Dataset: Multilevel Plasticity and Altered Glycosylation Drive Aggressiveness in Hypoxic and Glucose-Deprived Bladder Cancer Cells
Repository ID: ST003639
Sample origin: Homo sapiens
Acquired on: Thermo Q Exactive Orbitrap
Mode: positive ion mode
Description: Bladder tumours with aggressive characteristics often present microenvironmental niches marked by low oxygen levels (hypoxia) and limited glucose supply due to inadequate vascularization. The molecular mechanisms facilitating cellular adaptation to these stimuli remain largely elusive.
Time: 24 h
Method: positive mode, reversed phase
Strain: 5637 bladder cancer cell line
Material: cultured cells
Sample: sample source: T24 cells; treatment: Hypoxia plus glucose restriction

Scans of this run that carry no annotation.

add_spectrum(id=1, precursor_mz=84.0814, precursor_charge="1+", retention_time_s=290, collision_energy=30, x=[60.987, 63.024, 71.953, 72.029], rel_int=[21, 20, 42, 100])

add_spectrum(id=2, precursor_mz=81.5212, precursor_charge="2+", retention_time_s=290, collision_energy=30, x=[53.039, 56.966, 63.007, 65.994, 67.511, 79.055, 101.881, 113.111, 129.588], rel_int=[9, 97, 27, 100, 9, 87, 7, 6, 6])

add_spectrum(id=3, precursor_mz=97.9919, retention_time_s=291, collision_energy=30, x=[56.966, 71.941, 72.938, 74.999, 77.999, 87.005, 96.010], rel_int=[32, 6, 27, 9, 21, 100, 6])

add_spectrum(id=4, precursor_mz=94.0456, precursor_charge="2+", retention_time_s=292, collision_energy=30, x=[59.522, 62.025, 71.030, 71.530, 72.029, 80.035, 82.014, 100.025], rel_int=[9, 14, 100, 14, 4, 10, 6, 5])

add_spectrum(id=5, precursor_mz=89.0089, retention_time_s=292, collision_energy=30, x=[72.045], rel_int=[100])

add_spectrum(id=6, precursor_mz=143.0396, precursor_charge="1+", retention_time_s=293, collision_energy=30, x=[60.987, 70.013, 78.998, 79.019, 84.960, 97.008, 102.014, 120.024], rel_int=[50, 7, 14, 15, 29, 5, 51, 100])

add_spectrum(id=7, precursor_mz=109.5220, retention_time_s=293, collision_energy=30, x=[72.938, 77.999, 86.007, 87.005], rel_int=[5, 25, 5, 100])

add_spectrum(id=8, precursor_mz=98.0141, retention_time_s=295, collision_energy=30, x=[56.966, 71.941, 72.938, 74.998, 78.000, 87.005], rel_int=[28, 7, 24, 10, 25, 100])

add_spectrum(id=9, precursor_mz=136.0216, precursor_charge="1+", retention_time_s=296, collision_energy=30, x=[109.011, 136.022], rel_int=[2, 100])

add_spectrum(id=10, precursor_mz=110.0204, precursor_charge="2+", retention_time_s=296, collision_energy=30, x=[72.938, 77.999, 86.506, 87.005, 87.506, 112.967, 113.964, 131.974], rel_int=[6, 24, 10, 100, 5, 10, 80, 17])

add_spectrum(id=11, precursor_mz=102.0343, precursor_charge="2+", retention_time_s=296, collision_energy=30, x=[56.966, 58.066, 58.505, 60.987, 67.511, 70.013, 74.061, 74.097, 78.998, 79.019, 88.024], rel_int=[100, 9, 8, 9, 13, 24, 6, 26, 5, 39, 9])

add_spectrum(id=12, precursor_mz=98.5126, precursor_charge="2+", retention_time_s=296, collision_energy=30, x=[56.966, 72.938, 74.998, 77.999, 79.055, 81.071, 86.506, 87.005, 108.959, 112.967, 113.964, 131.974, 164.987], rel_int=[25, 19, 6, 25, 7, 20, 11, 84, 7, 10, 100, 16, 5])

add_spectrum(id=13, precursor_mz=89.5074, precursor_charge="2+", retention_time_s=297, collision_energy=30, x=[72.045, 73.048, 113.964], rel_int=[100, 4, 8])

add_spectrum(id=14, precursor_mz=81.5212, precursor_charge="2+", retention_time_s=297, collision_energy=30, x=[52.238, 53.039, 55.211, 56.966, 58.505, 60.748, 63.007, 65.994, 67.511, 69.016, 71.030, 79.055, 85.580, 93.061, 112.517, 124.982, 125.689, 131.778], rel_int=[7, 8, 7, 97, 8, 8, 20, 100, 19, 9, 15, 93, 9, 9, 8, 9, 11, 12])

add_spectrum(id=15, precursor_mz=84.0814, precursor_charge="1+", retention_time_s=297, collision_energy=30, x=[51.986, 56.921, 66.945, 71.953, 72.029], rel_int=[34, 41, 40, 47, 100])

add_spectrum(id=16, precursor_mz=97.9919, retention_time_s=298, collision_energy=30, x=[56.966, 71.941, 72.938, 74.998, 78.000, 86.007, 87.005, 96.010], rel_int=[31, 6, 26, 9, 21, 5, 100, 5])

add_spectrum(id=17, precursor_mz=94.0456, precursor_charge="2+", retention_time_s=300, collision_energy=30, x=[59.522, 62.025, 71.030, 71.530, 72.029, 80.035, 82.014, 82.538, 100.025], rel_int=[8, 13, 100, 15, 4, 12, 6, 4, 5])

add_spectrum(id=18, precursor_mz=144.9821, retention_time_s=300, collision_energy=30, x=[60.987, 62.930, 78.998, 84.960, 103.956, 104.009, 120.024, 121.966, 122.019], rel_int=[17, 28, 7, 49, 40, 22, 7, 49, 100])

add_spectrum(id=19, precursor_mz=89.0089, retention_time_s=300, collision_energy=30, x=[72.045], rel_int=[100])

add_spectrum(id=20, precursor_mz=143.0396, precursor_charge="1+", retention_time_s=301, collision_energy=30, x=[56.966, 60.987, 70.013, 78.998, 79.019, 84.960, 97.008, 102.014, 120.024], rel_int=[5, 62, 9, 17, 10, 33, 6, 54, 100])

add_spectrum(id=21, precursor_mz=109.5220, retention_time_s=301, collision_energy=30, x=[72.938, 78.000, 87.005], rel_int=[5, 22, 100])

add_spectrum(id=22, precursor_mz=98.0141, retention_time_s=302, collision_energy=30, x=[56.966, 71.941, 72.938, 74.998, 77.999, 87.005, 96.010], rel_int=[31, 9, 29, 12, 20, 100, 7])

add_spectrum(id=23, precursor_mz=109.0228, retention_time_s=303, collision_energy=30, x=[71.941, 72.938, 74.998, 77.999, 86.007, 87.005], rel_int=[4, 5, 8, 21, 13, 100])

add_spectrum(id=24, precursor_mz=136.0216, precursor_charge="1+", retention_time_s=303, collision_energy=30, x=[109.011, 136.022], rel_int=[1, 100])

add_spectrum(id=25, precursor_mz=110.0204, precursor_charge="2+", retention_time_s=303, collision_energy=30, x=[72.938, 77.999, 86.506, 87.005, 87.506, 96.010, 112.967, 113.964, 131.974], rel_int=[7, 29, 11, 100, 6, 5, 11, 88, 17])

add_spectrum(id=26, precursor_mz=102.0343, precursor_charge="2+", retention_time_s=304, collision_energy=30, x=[56.966, 58.066, 58.505, 60.987, 67.511, 70.013, 74.061, 74.097, 79.019, 88.024], rel_int=[100, 6, 12, 8, 11, 19, 5, 23, 35, 12])

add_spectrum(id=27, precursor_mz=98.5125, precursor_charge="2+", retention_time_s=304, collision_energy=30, x=[56.966, 72.938, 74.998, 78.000, 79.055, 81.071, 86.506, 87.005, 108.959, 112.967, 113.964, 131.974], rel_int=[26, 18, 6, 17, 6, 19, 8, 78, 6, 12, 100, 18])

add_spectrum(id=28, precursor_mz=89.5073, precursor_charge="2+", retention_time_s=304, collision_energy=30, x=[72.045, 72.082, 72.938, 113.964], rel_int=[100, 5, 5, 11])

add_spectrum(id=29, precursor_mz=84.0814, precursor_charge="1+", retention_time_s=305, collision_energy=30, x=[53.003, 60.772, 65.195, 71.953], rel_int=[96, 62, 71, 100])

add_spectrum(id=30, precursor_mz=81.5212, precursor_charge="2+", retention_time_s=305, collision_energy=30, x=[53.040, 56.966, 57.925, 63.007, 64.015, 65.994, 67.313, 67.510, 68.512, 70.671, 71.030, 71.391, 79.055, 93.905], rel_int=[8, 84, 8, 18, 13, 100, 5, 6, 6, 6, 31, 6, 66, 7])
